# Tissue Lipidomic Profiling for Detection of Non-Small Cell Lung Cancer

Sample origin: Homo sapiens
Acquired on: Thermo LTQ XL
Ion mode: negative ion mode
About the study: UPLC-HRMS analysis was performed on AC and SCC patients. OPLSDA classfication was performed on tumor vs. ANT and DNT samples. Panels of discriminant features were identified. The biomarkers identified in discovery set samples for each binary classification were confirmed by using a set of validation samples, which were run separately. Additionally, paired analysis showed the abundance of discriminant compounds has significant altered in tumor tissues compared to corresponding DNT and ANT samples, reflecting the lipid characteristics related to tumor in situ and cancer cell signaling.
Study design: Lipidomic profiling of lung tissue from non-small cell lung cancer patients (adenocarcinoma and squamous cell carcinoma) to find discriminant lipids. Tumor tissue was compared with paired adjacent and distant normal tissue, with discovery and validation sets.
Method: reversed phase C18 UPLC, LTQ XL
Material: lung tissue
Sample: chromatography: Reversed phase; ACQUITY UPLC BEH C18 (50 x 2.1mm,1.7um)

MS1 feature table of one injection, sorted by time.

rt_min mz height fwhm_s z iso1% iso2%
0.13 186.9028 2.7e4 14 - - -
0.19 144.0444 2.3e4 10 - - -
0.22 160.9344 2.9e4 14 - - -
0.25 145.9406 2.5e4 14 - - -
0.25 156.8648 2.3e4 14 - - -
0.28 336.9734 2.5e4 17 - - -
0.39 459.0084 2.7e4 12 - - -
0.39 404.9808 2.5e4 15 - - -
0.47 210.9984 2.4e5 11 - - -
0.49 315.0809 2.5e5 8 - - -
0.49 593.1935 2.4e5 10 - - -
0.49 113.0341 2.4e5 8 - - -
0.52 346.0556 2.6e5 11 - - -
0.52 239.0768 2.5e5 10 - - -
0.52 459.2575 1.9e5 13 - - -
0.55 156.0767 2.2e5 11 - - -
0.55 171.1016 1.8e5 6 - - -
0.60 459.2025 2.6e5 7 - - -
0.60 692.1221 1.2e5 7 - - -
0.63 187.1329 2.5e5 7 - - -
0.63 431.2200 2.0e5 7 - - -
0.63 289.1152 1.9e5 13 - - -
0.63 239.0669 1.9e5 5 - - -
0.63 267.1235 1.6e5 7 - - -
0.63 119.0237 1.4e5 489 - - -
0.63 320.0620 7.6e4 7 - - -
0.66 311.2226 2.2e5 13 - - -
0.66 225.1854 1.6e5 7 - - -
0.66 360.2754 1.4e5 8 - - -
0.66 335.2227 1.3e5 10 - - -
0.66 122.0346 1.0e5 296 - - -
0.66 313.2382 7.8e4 17 - - -
0.66 115.9193 7.2e4 10 - - -
0.68 171.9459 1.5e5 10 - - -
0.68 611.1445 1.4e5 35 - - -
0.68 309.2070 1.2e5 8 - - -
0.68 313.0783 8.5e4 7 - - -
0.68 268.7789 8.3e4 18 - - -
0.68 285.2070 7.8e4 7 - - -
0.68 268.0549 7.8e4 10 - - -
0.68 270.7786 7.2e4 55 - - -
0.68 232.1297 6.7e4 12 - - -
0.68 251.0920 6.6e4 71 - - -
0.68 508.9856 4.6e4 12 - - -
0.71 215.1645 1.9e5 7 - - -
0.71 612.9567 1.3e5 7 - - -
0.71 239.1648 1.2e5 7 - - -
0.71 202.1189 9.1e4 18 - - -
0.71 332.2359 8.6e4 7 - - -
0.71 277.1444 7.3e4 10 - - -
0.71 368.0590 6.1e4 17 - - -
0.71 535.0010 4.6e4 7 - - -
0.74 568.2676 1.6e5 8 - - -
0.74 227.2010 1.5e5 7 - - -
0.74 643.2890 1.5e5 7 - - -
0.74 416.3018 1.2e5 7 - - -
0.74 569.2722 1.1e5 8 - - -
0.74 136.0504 7.2e4 288 - - -
0.74 211.0829 6.0e4 12 - - -
0.77 544.2680 2.5e5 8 - - -
0.77 481.2574 1.5e5 10 - - -
0.77 343.2276 1.4e5 8 - - -
0.77 317.2119 9.9e4 17 - - -
0.77 565.0109 4.2e4 12 - - -
0.80 271.2277 2.5e5 10 - - -
0.80 520.2678 2.3e5 10 - - -
0.80 293.2120 1.9e5 13 - - -
0.80 460.3283 1.6e5 7 - - -
0.80 253.2170 1.5e5 10 - - -
0.80 241.1805 1.4e5 10 - - -
0.80 378.2861 1.2e5 7 - - -
0.80 442.3176 1.1e5 7 - - -
0.80 506.3333 1.1e5 10 - - -
0.82 165.0397 2.4e5 8 - - -
0.82 441.2527 1.7e5 7 - - -
0.82 612.3305 1.3e5 7 - - -
0.82 249.1494 1.2e5 12 - - -
0.82 303.2328 9.3e4 7 - - -
0.82 645.3044 8.6e4 10 - - -
0.82 570.2836 7.0e4 8 - - -
0.82 583.0020 4.6e4 17 - - -
0.82 279.0059 3.8e4 20 - - -
0.85 468.3329 2.2e5 7 - - -
0.85 286.1845 2.0e5 7 - - -
0.85 486.3438 1.8e5 7 - - -
0.85 552.2733 1.8e5 7 - - -
0.85 267.1964 1.7e5 8 - - -
0.85 107.0237 1.6e5 294 - - -
0.85 546.2842 1.3e5 8 - - -
0.85 187.9409 1.3e5 30 - - -
0.85 321.2433 1.1e5 10 - - -
0.85 120.0554 6.7e4 52 - - -
0.85 160.9751 5.0e4 10 - - -
0.85 130.9824 4.8e4 13 - - -
0.85 178.9765 4.7e4 43 - - -
0.85 218.9054 4.5e4 28 - - -
0.85 176.8423 4.2e4 13 - - -
0.85 392.9805 3.8e4 15 - - -
0.88 362.2912 1.6e5 8 - - -
0.88 533.2888 1.6e5 10 - - -
0.88 450.2626 1.4e5 8 - - -
0.88 104.0240 5.6e4 47 - - -
0.88 614.3466 5.2e4 7 - - -
0.88 378.9835 3.7e4 18 - - -
0.91 231.9311 2.2e5 40 - - -
0.91 378.2414 1.4e5 7 - - -
0.91 647.3202 1.1e5 7 - - -
0.93 477.2462 2.7e5 8 - - -
0.93 526.3148 1.6e5 8 - - -
0.93 504.2737 1.1e5 7 - - -
0.93 243.1961 1.0e5 8 - - -
0.93 106.0396 7.7e4 291 - - -
0.93 487.2854 7.0e4 7 - - -
0.93 554.2869 6.4e4 7 - - -
0.93 170.8322 5.2e4 10 - - -
0.96 362.2370 2.4e5 7 - - -
0.96 590.3466 1.5e5 8 - - -
0.96 559.3043 1.0e5 8 - - -
0.99 388.2525 1.8e5 8 - - -
0.99 144.1018 1.5e5 8 - - -
0.99 269.2120 1.5e5 30 - - -
0.99 188.0919 1.2e5 13 - - -
0.99 301.1659 1.1e5 7 - - -
0.99 301.2383 1.0e5 7 - - -
0.99 400.3433 1.0e5 7 - - -
0.99 299.9188 6.3e4 22 - - -
1.02 502.2949 1.6e5 10 - - -
1.02 109.0393 1.4e5 293 - - -
1.02 616.3223 8.4e4 13 - - -
1.02 623.3204 6.0e4 7 - - -
1.02 365.2692 4.3e4 8 - - -
1.02 143.0353 4.0e4 40 - - -
1.05 489.2773 2.7e5 8 - - -
1.05 473.2825 1.9e5 25 1 30 -
1.05 460.2834 1.6e5 7 - - -
1.05 616.3609 7.6e4 7 - - -
1.05 535.3039 5.8e4 7 - - -
1.05 261.8126 5.1e4 48 - - -
1.05 162.0186 4.7e4 43 - - -
1.07 425.2578 1.3e5 8 - - -
1.07 488.3594 1.1e5 8 - - -
1.07 409.2360 9.7e4 10 - - -
1.07 584.3560 8.0e4 8 - - -
1.07 155.0352 3.8e4 22 - - -
1.10 585.3042 2.1e5 8 - - -
1.10 653.4056 1.9e5 7 - - -
1.10 532.2980 1.3e5 8 - - -
1.10 435.2516 1.1e5 10 - - -
1.10 686.2601 1.0e5 7 - - -
1.10 146.0348 9.6e4 837 - - -
1.10 414.9824 4.1e4 33 - - -
1.13 701.4265 1.7e5 8 - - -
1.13 520.2654 1.2e5 7 - - -
1.13 180.9721 6.8e4 42 - - -
1.13 583.0021 5.3e4 22 - - -
1.13 545.0048 5.1e4 35 - - -
1.13 472.9858 4.8e4 28 - - -
1.13 163.9071 4.3e4 23 - - -
1.16 417.2410 2.3e5 10 - - -
1.16 134.0348 1.1e5 296 - - -
1.16 497.2879 8.2e4 7 - - -
1.16 314.2157 7.7e4 7 - - -
1.16 494.9897 4.5e4 15 - - -
1.19 592.3619 1.8e5 10 - - -
1.19 493.0692 1.2e5 7 - - -
1.19 466.3104 9.0e4 7 - - -
1.19 546.2810 6.7e4 17 - - -
1.19 164.0454 4.8e4 30 - - -
1.19 212.9950 4.8e4 30 - - -
1.24 407.2565 1.3e5 10 - - -
1.24 792.9425 8.1e4 7 - - -
1.24 445.0108 5.2e4 50 - - -
1.24 284.9802 4.6e4 18 - - -
1.24 210.9984 4.2e4 17 - - -
1.27 504.3097 1.4e5 12 - - -
1.27 197.8070 1.2e5 20 - - -
1.27 550.3509 1.1e5 7 - - -
1.27 469.0281 6.4e4 80 - - -
1.27 519.0256 5.8e4 132 - - -
1.27 199.8041 5.5e4 17 - - -
1.27 231.0043 5.1e4 30 - - -
1.27 527.0138 5.1e4 18 - - -
1.27 165.8354 4.7e4 22 - - -
1.27 380.9793 3.6e4 18 - - -
1.30 375.2304 1.8e5 10 - - -
1.30 416.3743 1.6e5 7 - - -
1.30 504.2705 1.4e5 8 - - -
1.30 409.2724 1.3e5 8 - - -
1.30 536.2084 9.6e4 7 - - -
1.30 195.8099 8.5e4 18 - - -
1.30 358.2420 8.5e4 8 - - -
1.30 364.9850 6.2e4 47 - - -
1.30 475.0012 5.9e4 50 - - -
1.30 729.1850 5.5e4 20 - - -
1.30 569.0236 5.5e4 37 - - -
1.30 499.0203 5.3e4 20 - - -
1.30 160.8480 5.2e4 20 - - -
1.30 160.8341 5.0e4 18 - - -
1.30 563.0139 4.9e4 15 - - -
1.30 255.0054 4.6e4 17 - - -
